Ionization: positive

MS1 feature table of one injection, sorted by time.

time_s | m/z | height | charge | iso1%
238 | 409.091 | 9.5e1 | - | -
238 | 433.098 | 8.6e1 | - | -
238 | 405.141 | 7.4e1 | - | -
238 | 781.146 | 3.4e1 | - | -
239 | 1258.283 | 3.9e1 | - | -
239 | 843.281 | 4.6e1 | - | -
240 | 387.187 | 8.6e1 | - | -
240 | 191.032 | 4.7e1 | - | -
240 | 225.145 | 7.1e1 | - | -
240 | 425.142 | 5.7e1 | - | -
242 | 186.954 | 7.1e1 | - | -
243 | 787.191 | 6.8e1 | - | -
246 | 102.012 | 5.0e1 | - | -
246 | 128.950 | 7.2e1 | - | -
247 | 595.142 | 9.9e1 | - | -
250 | 218.098 | 4.3e1 | - | -
250 | 193.045 | 4.6e1 | - | -
251 | 353.156 | 7.3e1 | - | -
251 | 335.146 | 3.4e1 | - | -
252 | 130.963 | 8.5e1 | - | -
252 | 484.169 | 4.5e1 | - | -
253 | 476.286 | 4.3e1 | - | -
254 | 182.970 | 3.3e1 | - | -
255 | 648.048 | 6.4e1 | - | -
255 | 162.053 | 3.6e1 | - | -
256 | 231.045 | 8.2e1 | - | -
256 | 127.038 | 8.2e1 | - | -
256 | 698.134 | 4.9e1 | - | -
256 | 361.071 | 4.4e1 | - | -
256 | 340.148 | 1.4e2 | - | -
256 | 376.031 | 4.9e1 | - | -
257 | 449.091 | 9.2e1 | - | -
260 | 235.616 | 1.0e2 | - | -
261 | 575.147 | 1.4e2 | - | -
262 | 741.186 | 1.4e2 | 1 | 34
262 | 315.127 | 4.3e1 | - | -
263 | 520.306 | 3.9e1 | - | -
264 | 443.280 | 1.0e2 | - | -
264 | 154.988 | 3.6e1 | - | -
265 | 512.185 | 5.8e1 | - | -
265 | 219.095 | 3.4e1 | - | -
266 | 240.064 | 1.0e2 | - | -
266 | 118.030 | 9.9e1 | - | -
266 | 130.063 | 9.6e1 | - | -
266 | 535.973 | 9.1e1 | - | -
266 | 206.045 | 6.0e1 | - | -
266 | 420.998 | 5.3e1 | - | -
266 | 423.053 | 5.0e1 | - | -
266 | 800.288 | 4.4e1 | - | -
267 | 799.299 | 1.1e2 | - | -
267 | 402.106 | 6.3e1 | 1 | 37
267 | 205.039 | 5.1e1 | - | -
267 | 452.018 | 5.0e1 | - | -
271 | 741.185 | 6.9e1 | - | -
272 | 440.093 | 1.3e2 | - | -
272 | 441.106 | 5.3e1 | - | -
273 | 165.124 | 4.7e1 | - | -
273 | 102.012 | 4.9e1 | - | -
273 | 189.121 | 3.6e1 | - | -
274 | 575.160 | 4.2e1 | - | -
275 | 633.063 | 3.7e1 | - | -
275 | 287.046 | 3.7e1 | - | -
276 | 1211.191 | 3.7e1 | - | -
276 | 528.040 | 9.4e1 | - | -
276 | 674.087 | 6.1e1 | - | -
277 | 130.006 | 6.4e1 | - | -
279 | 503.168 | 1.4e2 | - | -
279 | 311.118 | 5.3e1 | - | -
279 | 538.204 | 5.3e1 | - | -
279 | 520.177 | 4.2e1 | - | -
281 | 540.217 | 4.9e1 | 1 | 43
282 | 783.271 | 4.4e1 | - | -
283 | 512.190 | 4.2e1 | - | -
283 | 374.128 | 5.1e1 | - | -
284 | 113.962 | 1.4e2 | - | -
284 | 186.954 | 7.7e1 | - | -
284 | 237.109 | 6.4e1 | - | -
284 | 154.988 | 3.6e1 | - | -
285 | 128.950 | 7.6e1 | - | -
286 | 450.181 | 1.1e2 | - | -
287 | 457.091 | 1.1e2 | - | -
287 | 472.044 | 8.8e1 | 1 | 47
287 | 325.096 | 3.6e1 | - | -
287 | 155.067 | 8.2e1 | - | -
287 | 464.196 | 7.4e1 | - | -
287 | 443.101 | 4.8e1 | 1 | 36
287 | 454.036 | 3.4e1 | - | -
291 | 349.997 | 1.3e2 | - | -
292 | 412.999 | 8.0e1 | - | -
292 | 601.039 | 6.0e1 | - | -
292 | 1059.094 | 1.1e2 | - | -
292 | 1414.153 | 1.1e2 | - | -
292 | 987.146 | 9.5e1 | - | -
292 | 619.047 | 8.2e1 | - | -
292 | 1038.210 | 7.1e1 | 1 | 54
292 | 351.007 | 7.1e1 | - | -
292 | 663.089 | 6.7e1 | - | -
292 | 1413.170 | 6.1e1 | - | -
292 | 531.091 | 6.1e1 | - | -
292 | 528.165 | 5.9e1 | - | -
292 | 700.602 | 4.4e1 | - | -
292 | 1070.118 | 4.4e1 | - | -
292 | 589.080 | 4.4e1 | - | -
292 | 439.994 | 3.7e1 | - | -
293 | 719.082 | 1.2e2 | 1 | 56
293 | 513.072 | 1.1e2 | - | -
293 | 394.002 | 9.0e1 | - | -
293 | 327.062 | 8.5e1 | - | -
293 | 665.093 | 8.2e1 | - | -
293 | 545.101 | 8.1e1 | - | -
293 | 503.101 | 7.2e1 | - | -
293 | 207.285 | 6.9e1 | - | -
293 | 733.044 | 6.3e1 | - | -
293 | 331.110 | 6.3e1 | - | -
293 | 351.001 | 6.0e1 | - | -
293 | 372.110 | 5.4e1 | - | -
293 | 695.113 | 5.0e1 | - | -
293 | 356.062 | 4.3e1 | - | -
293 | 439.987 | 4.2e1 | - | -
293 | 1383.208 | 3.9e1 | - | -
293 | 355.054 | 8.0e1 | - | -
293 | 373.066 | 6.5e1 | - | -
293 | 655.182 | 4.1e1 | - | -
293 | 357.055 | 4.0e1 | - | -
294 | 229.970 | 7.2e1 | - | -
294 | 825.282 | 5.2e1 | - | -
294 | 469.158 | 1.3e2 | 1 | 26
296 | 186.958 | 4.7e1 | - | -
296 | 365.159 | 1.2e2 | 1 | 25
297 | 251.179 | 5.6e1 | - | -
297 | 339.059 | 1.4e2 | - | -
297 | 703.109 | 1.4e2 | - | -
297 | 719.069 | 1.3e2 | 1 | 48
297 | 649.102 | 7.6e1 | - | -
297 | 207.476 | 4.9e1 | - | -
297 | 1129.024 | 4.2e1 | - | -
297 | 1128.018 | 3.6e1 | - | -
298 | 706.093 | 1.2e2 | - | -
298 | 1045.138 | 1.2e2 | - | -
298 | 372.115 | 1.0e2 | - | -
298 | 733.056 | 6.8e1 | - | -
298 | 739.052 | 6.5e1 | - | -
298 | 1059.108 | 3.6e1 | - | -
301 | 158.001 | 9.3e1 | - | -
301 | 1181.234 | 3.6e1 | 1 | 53
302 | 154.982 | 4.2e1 | - | -
303 | 191.029 | 5.1e1 | - | -
303 | 341.129 | 4.1e1 | - | -
303 | 111.982 | 3.5e1 | - | -
304 | 182.187 | 1.0e2 | - | -
307 | 191.138 | 3.3e1 | - | -
308 | 102.014 | 4.5e1 | - | -
308 | 154.989 | 3.4e1 | - | -
311 | 124.108 | 3.8e1 | - | -
312 | 437.043 | 8.1e1 | 1 | 45
312 | 518.001 | 6.7e1 | - | -
312 | 400.130 | 6.6e1 | 1 | 33
312 | 238.087 | 6.2e1 | - | -
312 | 111.979 | 3.5e1 | - | -
313 | 188.107 | 5.9e1 | - | -
314 | 154.988 | 4.5e1 | - | -
316 | 102.012 | 5.5e1 | - | -
316 | 647.100 | 4.4e1 | - | -
317 | 186.953 | 8.1e1 | - | -
318 | 747.284 | 8.2e1 | - | -
319 | 748.278 | 3.4e1 | - | -
320 | 839.284 | 7.8e1 | 1 | 64
320 | 823.297 | 4.1e1 | 1 | 63
323 | 502.151 | 3.4e1 | 1 | 35
324 | 1202.336 | 8.6e1 | - | -
324 | 141.958 | 8.1e1 | - | -
325 | 592.152 | 1.2e2 | 1 | 57
325 | 207.061 | 7.8e1 | - | -
325 | 559.138 | 5.0e1 | - | -
325 | 369.101 | 3.7e1 | - | -
325 | 154.984 | 4.4e1 | - | -
326 | 624.192 | 5.2e1 | - | -
326 | 638.216 | 3.3e1 | - | -
328 | 102.014 | 4.8e1 | - | -
329 | 154.985 | 5.3e1 | - | -
331 | 610.188 | 6.2e1 | 1 | 43
339 | 130.006 | 7.0e1 | - | -
340 | 154.988 | 4.5e1 | - | -
341 | 202.121 | 7.1e1 | - | -
341 | 576.161 | 4.6e1 | - | -
342 | 575.149 | 1.3e2 | 1 | 39
342 | 102.012 | 5.3e1 | - | -
343 | 777.295 | 7.1e1 | 1 | 53
343 | 646.062 | 3.5e1 | - | -
343 | 351.096 | 4.9e1 | - | -
343 | 617.122 | 3.3e1 | - | -
344 | 592.153 | 9.3e1 | - | -
345 | 207.059 | 6.1e1 | - | -
345 | 809.284 | 5.8e1 | - | -
345 | 603.250 | 3.8e1 | - | -
347 | 309.219 | 4.3e1 | - | -
347 | 186.955 | 8.6e1 | - | -
349 | 159.962 | 3.5e1 | - | -
353 | 478.106 | 7.9e1 | - | -
353 | 414.145 | 1.4e2 | - | -
